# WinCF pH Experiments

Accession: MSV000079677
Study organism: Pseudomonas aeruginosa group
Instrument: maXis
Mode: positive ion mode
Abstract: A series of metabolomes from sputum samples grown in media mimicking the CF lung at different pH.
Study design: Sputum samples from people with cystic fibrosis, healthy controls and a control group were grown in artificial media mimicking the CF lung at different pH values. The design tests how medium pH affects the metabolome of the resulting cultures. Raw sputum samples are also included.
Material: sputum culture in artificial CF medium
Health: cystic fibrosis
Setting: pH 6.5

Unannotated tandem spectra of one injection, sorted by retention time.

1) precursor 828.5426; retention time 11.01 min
124.085 | 0.19
133.087 | 0.09
148.083 | 0.09
163.095 | 0.17
164.117 | 0.12
165.111 | 0.40
166.096 | 1.00
168.071 | 0.08
184.072 | 0.84
185.077 | 0.10
265.272 | 0.08
625.451 | 0.07
652.635 | 0.07
663.445 | 0.12

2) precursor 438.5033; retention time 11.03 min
83.086 | 0.16
94.062 | 0.12
106.061 | 0.12
107.083 | 0.15
107.106 | 0.17
119.084 | 0.11
133.949 | 0.15
163.162 | 0.12
244.213 | 0.12
394.895 | 0.11
424.282 | 0.13
435.845 | 0.11
436.276 | 0.14
438.502 | 1.00

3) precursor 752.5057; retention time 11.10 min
117.067 | 0.15
184.072 | 0.82
203.183 | 0.14
253.289 | 0.14
337.275 | 0.22
495.267 | 0.62
496.262 | 0.16
551.322 | 0.50
552.324 | 0.26
553.339 | 0.21
607.389 | 0.99
608.396 | 0.35
663.454 | 1.00
665.448 | 0.17

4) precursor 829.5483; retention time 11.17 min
124.086 | 0.13
148.084 | 0.07
162.100 | 0.07
163.097 | 0.09
164.074 | 0.06
164.092 | 0.07
165.112 | 0.59
166.097 | 1.00
167.098 | 0.16
167.133 | 0.06
168.076 | 0.06
184.074 | 0.73
663.450 | 0.06
664.454 | 0.06

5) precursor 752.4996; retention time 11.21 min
89.104 | 0.28
184.072 | 0.38
185.075 | 0.20
361.271 | 0.16
363.289 | 0.17
495.264 | 0.21
551.325 | 0.47
552.330 | 0.30
573.487 | 0.16
607.385 | 1.00
608.394 | 0.22
663.450 | 0.96
664.463 | 0.16
749.607 | 0.14

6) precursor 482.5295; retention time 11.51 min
113.092 | 0.02
214.756 | 0.02
226.252 | 0.07
240.268 | 0.03
254.283 | 0.20
255.288 | 0.06
258.278 | 0.08
259.285 | 0.03
282.317 | 0.05
286.308 | 0.03
464.520 | 0.15
465.520 | 0.06
480.548 | 0.22
482.529 | 1.00

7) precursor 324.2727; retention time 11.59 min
93.068 | 0.12
95.083 | 0.11
99.011 | 0.16
109.099 | 0.14
112.025 | 0.14
121.066 | 0.11
146.100 | 0.11
150.106 | 0.11
179.067 | 0.11
181.083 | 0.12
193.130 | 0.11
277.231 | 0.14
281.153 | 0.14
324.272 | 1.00

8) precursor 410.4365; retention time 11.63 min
98.094 | 0.67
109.094 | 0.62
111.115 | 0.56
137.098 | 0.64
151.145 | 0.61
171.199 | 0.56
184.071 | 0.69
238.258 | 0.62
252.266 | 1.00
256.274 | 0.58
264.278 | 0.66
284.295 | 0.96
285.297 | 0.56
408.203 | 0.56

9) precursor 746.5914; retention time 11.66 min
86.095 | 0.10
135.116 | 0.15
164.106 | 0.10
184.073 | 1.00
185.074 | 0.14
313.273 | 0.09
566.557 | 0.10
603.535 | 0.20
604.536 | 0.17
605.549 | 0.41
606.548 | 0.26
607.560 | 0.22
709.377 | 0.28
711.367 | 0.09

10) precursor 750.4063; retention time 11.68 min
184.074 | 0.72
185.123 | 0.11
217.105 | 0.13
266.192 | 0.11
361.276 | 0.11
510.577 | 0.11
606.549 | 0.20
709.379 | 1.00
709.506 | 0.12
710.386 | 0.34
711.382 | 0.54
712.389 | 0.19
713.378 | 0.16
748.517 | 0.11

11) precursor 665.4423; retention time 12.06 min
92.058 | 0.06
131.071 | 0.06
252.266 | 0.20
253.267 | 0.14
264.268 | 1.00
266.273 | 0.07
282.279 | 0.11
282.319 | 0.09
283.262 | 0.08
495.259 | 0.13
551.326 | 0.09
608.391 | 0.08
616.591 | 0.09
663.623 | 0.08

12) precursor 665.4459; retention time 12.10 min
109.933 | 0.10
231.776 | 0.09
252.267 | 0.41
253.274 | 0.10
264.268 | 1.00
265.273 | 0.44
266.276 | 0.10
271.230 | 0.09
282.280 | 0.24
300.290 | 0.15
551.326 | 0.13
561.538 | 0.09
616.603 | 0.14
628.591 | 0.17

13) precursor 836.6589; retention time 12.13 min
75.088 | 0.15
184.073 | 1.00
185.076 | 0.31
205.100 | 0.13
242.241 | 0.16
283.260 | 0.13
286.010 | 0.14
356.066 | 0.18
468.518 | 0.17
471.315 | 0.14
649.506 | 0.13
799.407 | 0.16
834.594 | 0.22
836.667 | 0.49

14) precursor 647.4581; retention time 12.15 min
84.078 | 0.14
105.069 | 0.13
252.269 | 0.14
264.269 | 0.82
265.272 | 0.44
282.278 | 0.17
336.223 | 0.13
347.175 | 0.25
364.302 | 0.15
403.238 | 0.24
441.291 | 0.18
627.595 | 0.11
645.621 | 0.11
647.460 | 1.00

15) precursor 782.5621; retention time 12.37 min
130.157 | 0.08
164.006 | 0.08
175.135 | 0.09
184.071 | 1.00
441.248 | 0.08
539.330 | 0.08
597.492 | 0.13
601.504 | 0.08
638.488 | 0.08
639.579 | 0.13
647.561 | 0.08
721.472 | 0.14
723.508 | 0.11
782.568 | 0.21

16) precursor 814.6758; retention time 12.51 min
83.083 | 0.07
132.062 | 0.08
135.835 | 0.09
184.071 | 1.00
227.197 | 0.13
264.268 | 0.29
283.286 | 0.07
352.361 | 0.09
616.601 | 0.28
617.608 | 0.18
618.615 | 0.10
627.522 | 0.08
634.615 | 0.12
796.660 | 0.12

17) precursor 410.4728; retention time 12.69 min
64.951 | 0.10
107.044 | 0.10
113.054 | 0.09
115.077 | 0.11
123.039 | 0.09
125.071 | 0.10
135.120 | 0.10
146.103 | 0.10
150.097 | 0.10
184.082 | 0.11
195.099 | 0.09
213.163 | 0.09
313.143 | 0.10
410.469 | 1.00

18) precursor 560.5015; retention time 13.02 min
86.097 | 0.06
102.065 | 0.06
113.064 | 0.08
116.075 | 0.06
142.096 | 0.06
169.124 | 0.07
247.238 | 0.06
513.429 | 0.06
522.565 | 0.08
557.579 | 0.07
558.482 | 0.06
558.560 | 0.07
558.575 | 0.11
560.500 | 1.00

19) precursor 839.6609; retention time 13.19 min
184.072 | 1.00
208.172 | 0.10
294.954 | 0.13
577.518 | 0.10
578.513 | 0.10
579.538 | 0.15
656.593 | 0.10
657.602 | 0.14
778.602 | 0.12
780.588 | 0.38
781.585 | 0.18
782.602 | 0.20
837.690 | 0.13
839.665 | 0.42

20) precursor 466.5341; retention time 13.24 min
121.064 | 0.09
149.090 | 0.08
158.959 | 0.07
165.115 | 0.15
177.111 | 0.10
180.028 | 0.08
184.071 | 0.10
184.099 | 0.09
234.078 | 0.09
270.313 | 0.07
324.324 | 0.08
332.969 | 0.07
381.411 | 0.09
466.536 | 1.00

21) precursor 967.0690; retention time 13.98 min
280.027 | 0.07
563.079 | 0.08
663.967 | 0.08
686.867 | 0.06
691.642 | 0.08
717.969 | 0.08
794.501 | 0.07
816.725 | 0.06
921.799 | 0.07
922.012 | 1.00
922.102 | 0.11
922.906 | 0.10
923.009 | 0.42
924.015 | 0.10
